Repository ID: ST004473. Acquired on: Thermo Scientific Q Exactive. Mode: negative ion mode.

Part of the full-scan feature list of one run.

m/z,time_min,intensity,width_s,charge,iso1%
114.936,1.06,6.3e4,5,-,-
130.134,1.10,1.3e5,7,-,-
130.041,1.11,8.2e4,2,-,-
122.025,1.14,1.4e5,47,-,-
91.030,1.15,6.2e4,3,-,-
114.936,1.17,5.8e4,5,-,-
116.035,1.23,9.7e4,2,-,-
130.041,1.24,8.8e4,11,-,-
94.951,1.24,5.1e4,10,-,-
114.936,1.25,6.0e4,4,-,-
116.035,1.26,8.8e4,2,-,-
116.112,1.28,5.3e4,14,-,-
121.073,1.28,4.9e4,15,-,-
114.936,1.33,5.6e4,6,-,-
151.061,1.34,1.6e5,42,-,-
116.035,1.34,8.2e4,15,-,-
114.936,1.39,5.5e4,18,-,-
337.899,1.39,3.7e4,57,-,-
120.987,1.48,5.3e4,18,-,-
91.030,1.48,5.0e4,12,-,-
136.017,1.49,7.3e4,39,-,-
130.040,1.50,7.5e4,14,-,-
89.051,1.53,3.8e4,46,-,-
115.004,1.54,4.9e4,8,-,-
116.035,1.56,7.1e4,8,-,-
94.951,1.59,3.7e4,5,-,-
116.035,1.69,6.4e4,40,-,-
130.135,1.70,6.0e4,18,-,-
130.040,1.70,5.2e4,14,-,-
91.030,1.70,4.4e4,22,-,-
118.918,1.71,4.5e4,34,-,-
145.051,1.72,5.8e4,11,-,-
130.040,1.73,5.9e4,3,-,-
120.987,1.73,4.7e4,20,-,-
235.954,1.84,3.4e5,89,-,-
313.931,1.86,4.1e4,86,-,-
489.278,1.88,2.4e5,9,1,28
98.949,1.89,3.8e5,9,-,-
100.946,1.89,1.2e5,11,-,-
433.141,1.89,7.6e4,9,1,27
145.051,1.89,4.7e4,6,-,-
332.174,1.90,4.0e4,9,-,-
321.211,1.93,1.1e5,9,1,20
217.977,1.93,5.4e4,9,-,-
337.206,1.94,1.9e5,8,1,15
473.283,1.94,1.6e5,9,1,32
381.232,1.94,1.0e5,9,-,-
98.956,1.94,4.7e4,11,-,-
267.144,1.94,4.6e4,10,-,-
279.164,1.94,4.2e4,14,-,-
94.951,1.94,4.2e4,13,-,-
218.979,1.96,1.1e5,9,-,-
309.174,1.97,4.4e5,9,1,12
353.201,1.97,2.2e5,9,1,18
187.007,1.97,1.5e5,8,-,-
547.283,1.97,5.8e4,9,-,-
200.986,1.97,4.4e4,9,-,-
266.151,1.98,1.4e5,9,-,-
425.258,1.98,5.5e4,9,-,-
172.991,1.99,3.1e5,9,1,7
397.227,1.99,1.1e5,9,1,19
158.987,1.99,5.3e4,9,-,-
95.010,1.99,5.1e4,20,-,-
283.111,2.00,8.3e4,8,-,-
441.253,2.00,5.2e4,8,-,-
417.211,2.00,3.8e4,9,-,-
119.976,2.00,3.7e4,68,-,-
91.030,2.01,4.7e4,20,-,-
230.997,2.03,4.7e4,9,-,-
213.964,2.04,4.0e4,10,-,-
236.096,2.05,3.8e4,8,-,-
94.951,2.06,4.7e4,18,-,-
243.992,2.07,9.0e4,15,-,-
217.018,2.09,3.7e4,9,-,-
279.160,2.15,5.0e4,7,-,-
126.953,2.16,1.5e5,8,-,-
195.906,2.16,4.7e4,77,-,-
239.129,2.16,4.4e4,10,-,-
497.168,2.18,1.1e5,5,1,27
207.012,2.18,6.2e4,7,-,-
272.883,2.18,5.5e4,76,-,-
241.072,2.19,6.8e4,6,2,26
82.954,2.21,2.1e5,8,-,-
199.007,2.21,3.7e4,7,-,-
203.002,2.22,4.2e4,7,-,-
84.951,2.23,7.6e4,8,-,-
160.914,2.23,5.6e4,6,-,-
157.915,2.24,4.1e4,6,-,-
327.233,2.26,2.5e5,6,1,23
367.358,2.26,8.2e4,9,1,28
208.976,2.26,3.8e4,7,-,-
130.135,2.26,3.7e4,24,-,-
339.327,2.27,6.6e4,8,1,30
325.311,2.27,3.8e4,7,-,-
311.296,2.29,3.9e5,5,1,19
297.280,2.29,5.5e4,7,-,-
150.056,2.31,1.2e5,10,-,-
143.991,2.31,1.1e5,30,-,-
343.286,2.32,2.2e5,5,1,21
168.067,2.32,1.1e5,8,-,-
